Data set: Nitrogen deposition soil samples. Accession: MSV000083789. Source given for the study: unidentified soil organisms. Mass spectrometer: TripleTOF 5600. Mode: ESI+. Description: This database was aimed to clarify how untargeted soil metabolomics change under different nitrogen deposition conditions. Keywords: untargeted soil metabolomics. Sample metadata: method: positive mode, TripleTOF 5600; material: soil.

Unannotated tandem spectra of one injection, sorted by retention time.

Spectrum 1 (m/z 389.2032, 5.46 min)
105.069 (9999)
106.072 (5175)
107.075 (1489)
121.063 (1171)
122.067 (1039)
93.069 (605)
77.039 (564)
123.070 (400)
70.037 (342)
83.048 (342)
119.050 (341)
104.053 (333)
85.028 (332)
94.073 (327)
79.052 (251)
129.051 (250)
69.034 (248)
91.057 (208)

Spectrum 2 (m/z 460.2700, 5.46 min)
74.097 (9999)
105.072 (1780)
93.072 (1218)
74.059 (543)

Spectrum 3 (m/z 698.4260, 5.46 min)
294.239 (9999)
277.216 (5078)
312.251 (4716)
295.228 (3769)
259.203 (1229)
387.181 (939)
198.153 (537)
196.168 (531)
105.070 (485)
276.233 (396)
293.244 (371)
241.194 (370)
293.228 (329)
181.122 (257)
310.232 (252)
135.114 (249)
471.137 (207)

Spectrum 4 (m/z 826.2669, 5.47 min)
826.265 (9999)
440.086 (5190)
387.179 (3498)
706.213 (3286)
260.007 (2990)
586.152 (2619)
440.116 (2595)
526.143 (2127)
500.105 (2075)
406.071 (1869)
380.077 (1507)
320.030 (1244)
338.046 (1137)
526.117 (1064)
513.119 (1051)
458.081 (993)
441.101 (974)
425.134 (956)
233.992 (946)
346.038 (863)
586.132 (749)
442.102 (650)
410.081 (626)
171.978 (608)
143.949 (557)
277.217 (515)
247.009 (486)
766.292 (428)

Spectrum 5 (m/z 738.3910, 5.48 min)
352.244 (9999)
425.138 (4231)
409.163 (3344)
426.143 (2068)
410.160 (1140)
738.381 (941)
350.227 (864)
427.132 (805)
387.176 (682)
363.271 (578)
105.070 (414)
267.121 (401)
155.068 (359)
549.259 (338)
703.386 (306)
536.315 (301)
523.304 (297)
388.187 (284)
387.191 (256)
352.157 (244)
352.204 (244)
721.350 (233)
351.241 (216)
336.243 (212)
335.185 (211)
334.186 (211)
536.342 (200)

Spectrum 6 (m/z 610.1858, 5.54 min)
355.072 (9999)
610.191 (5961)
474.155 (2683)
221.086 (2536)
266.998 (2261)
473.139 (1969)
442.126 (1745)
281.051 (1728)
446.133 (1328)
400.987 (1058)
414.112 (1023)
307.097 (970)
522.187 (920)
445.146 (743)
415.024 (717)
137.058 (677)
490.173 (668)
550.169 (649)
73.047 (580)
326.960 (546)
147.065 (457)
513.281 (456)
489.058 (445)
207.035 (434)
336.254 (369)
547.232 (353)
546.164 (353)
491.174 (334)

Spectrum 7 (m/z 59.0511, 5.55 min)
43.021 (9999)
59.051 (1160)
41.042 (1041)
44.029 (528)
42.013 (400)
57.038 (234)

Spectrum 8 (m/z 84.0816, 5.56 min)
42.036 (9999)
41.042 (1761)
43.057 (1108)
57.936 (759)

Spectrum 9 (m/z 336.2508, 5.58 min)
336.251 (9999)
105.071 (220)

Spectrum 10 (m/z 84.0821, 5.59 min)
42.037 (9999)
43.058 (1957)
41.042 (1163)
57.936 (312)

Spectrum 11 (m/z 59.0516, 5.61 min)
43.021 (9999)
41.040 (1027)
59.051 (762)
42.015 (658)
44.029 (286)

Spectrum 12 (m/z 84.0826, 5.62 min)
42.037 (9999)
41.042 (2585)
43.057 (1452)
57.936 (563)
41.028 (529)
68.054 (321)

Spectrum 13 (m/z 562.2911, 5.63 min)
545.254 (9999)
323.128 (9716)
425.204 (3994)
291.098 (3479)
509.247 (2301)
173.079 (2280)
86.098 (2270)
458.269 (1747)
425.176 (1682)
213.153 (1637)
305.109 (1424)
245.112 (1277)
185.127 (1249)
137.059 (955)
457.261 (872)
72.082 (865)
69.072 (847)
306.139 (713)
215.142 (598)
182.085 (550)
155.072 (508)
545.850 (476)
116.072 (439)
464.293 (439)

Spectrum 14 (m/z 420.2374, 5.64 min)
119.048 (9999)
265.112 (6933)
147.081 (2798)
91.053 (2531)
283.122 (2522)
69.035 (1628)
163.077 (1472)
133.069 (1463)
105.068 (1409)
135.082 (1340)
147.069 (1258)
107.048 (1193)
73.067 (788)
121.068 (761)
45.037 (696)
189.095 (634)
137.063 (540)
420.238 (473)
83.048 (420)
85.028 (213)

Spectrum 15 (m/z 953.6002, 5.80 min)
935.598 (9999)
917.586 (6127)
574.356 (2202)
936.616 (944)
673.432 (779)
953.609 (688)
655.419 (614)
457.282 (601)
786.542 (553)
645.434 (479)
560.344 (426)
461.276 (424)
443.270 (397)
556.350 (344)
344.198 (318)
362.202 (310)
546.375 (280)
542.338 (280)
673.465 (267)
429.290 (266)
917.501 (260)
314.201 (258)
233.166 (249)
556.328 (243)
215.137 (239)
673.391 (200)

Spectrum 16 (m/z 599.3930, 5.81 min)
581.378 (9999)
274.272 (8774)
185.069 (7040)
157.076 (5497)
581.345 (2358)
553.398 (2014)
254.249 (1365)
582.393 (1180)
581.398 (1179)
463.099 (1053)
202.100 (1043)
84.083 (1009)
282.261 (821)
185.127 (665)
482.325 (537)
253.228 (389)
109.098 (255)
272.258 (202)

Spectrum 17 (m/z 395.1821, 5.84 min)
395.181 (9999)
86.095 (425)

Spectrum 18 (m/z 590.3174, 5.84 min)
373.192 (9999)
573.297 (9086)
573.316 (3718)
537.319 (1600)
129.054 (1568)
173.076 (908)
155.063 (859)
386.128 (678)
230.243 (524)
173.085 (454)

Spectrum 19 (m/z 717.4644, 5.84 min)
700.426 (9999)
700.453 (4138)
601.373 (1612)
290.150 (1378)
213.162 (1107)
672.451 (1049)
700.384 (937)
568.302 (723)
312.223 (715)
294.240 (520)
488.267 (224)

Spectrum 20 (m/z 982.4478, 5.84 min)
982.445 (9999)
155.071 (1820)
413.188 (1450)
241.107 (1268)
259.121 (1077)
431.199 (1039)
499.225 (937)
603.250 (928)
517.228 (852)
345.160 (622)
327.139 (530)
449.191 (445)
689.301 (441)
431.180 (435)
621.281 (418)
173.079 (304)
535.234 (291)
517.213 (286)
965.440 (261)
69.034 (260)
345.142 (156)
585.248 (152)
585.273 (101)

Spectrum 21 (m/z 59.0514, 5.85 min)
43.021 (9999)
42.014 (1207)
59.053 (649)
54.012 (463)
44.026 (340)

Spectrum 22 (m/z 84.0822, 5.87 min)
42.037 (9999)
41.042 (3781)
43.056 (1293)
57.935 (451)
53.003 (271)

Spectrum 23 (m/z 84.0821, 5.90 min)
42.037 (9999)
41.042 (1473)
43.057 (1312)
57.935 (212)

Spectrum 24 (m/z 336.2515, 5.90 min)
336.255 (9999)
244.252 (3020)
88.076 (2403)
288.283 (1639)
287.279 (873)
86.062 (716)
243.248 (602)
132.103 (592)
178.054 (344)
89.074 (243)
133.105 (149)

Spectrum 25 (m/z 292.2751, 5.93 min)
292.275 (9999)
244.252 (7294)
88.076 (2018)
242.252 (1560)
243.256 (1361)
89.080 (820)
58.069 (761)
74.064 (454)
118.087 (344)
105.070 (324)
137.103 (309)
93.069 (305)
56.054 (296)
120.092 (289)
119.085 (288)
57.071 (279)
274.263 (262)
109.104 (220)
41.044 (220)
95.053 (206)
90.081 (200)
71.086 (200)
149.097 (193)
275.197 (175)

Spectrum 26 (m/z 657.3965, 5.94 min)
639.381 (9999)
492.315 (6337)
290.275 (3618)
308.196 (3601)
379.224 (2710)
213.155 (1283)
640.392 (1112)
280.159 (1103)
328.164 (1061)
492.346 (975)
167.117 (947)
611.396 (724)
411.215 (594)
379.244 (570)
147.083 (533)
621.374 (365)
578.187 (352)
399.243 (293)
354.210 (276)
195.100 (205)

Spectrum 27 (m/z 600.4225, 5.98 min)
186.222 (9999)
290.268 (8432)
415.204 (5063)
291.266 (3938)
119.086 (3071)
600.416 (2519)
281.136 (1149)
242.245 (799)
57.074 (647)
135.076 (597)

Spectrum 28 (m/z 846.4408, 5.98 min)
415.210 (9999)
119.086 (2333)
432.237 (2179)
281.140 (1037)
135.081 (756)
397.200 (251)
416.218 (249)
295.119 (242)

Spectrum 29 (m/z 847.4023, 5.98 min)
415.211 (9999)
416.215 (9394)
119.086 (3552)
433.242 (2685)
432.238 (2409)
281.139 (1065)
135.081 (1005)
120.089 (971)
282.141 (506)
136.084 (254)
295.119 (224)

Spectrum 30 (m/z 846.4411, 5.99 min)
415.211 (9999)
119.086 (3029)
432.238 (2634)
281.139 (1765)
135.081 (1207)
416.215 (592)
295.119 (442)
397.202 (392)
147.066 (224)
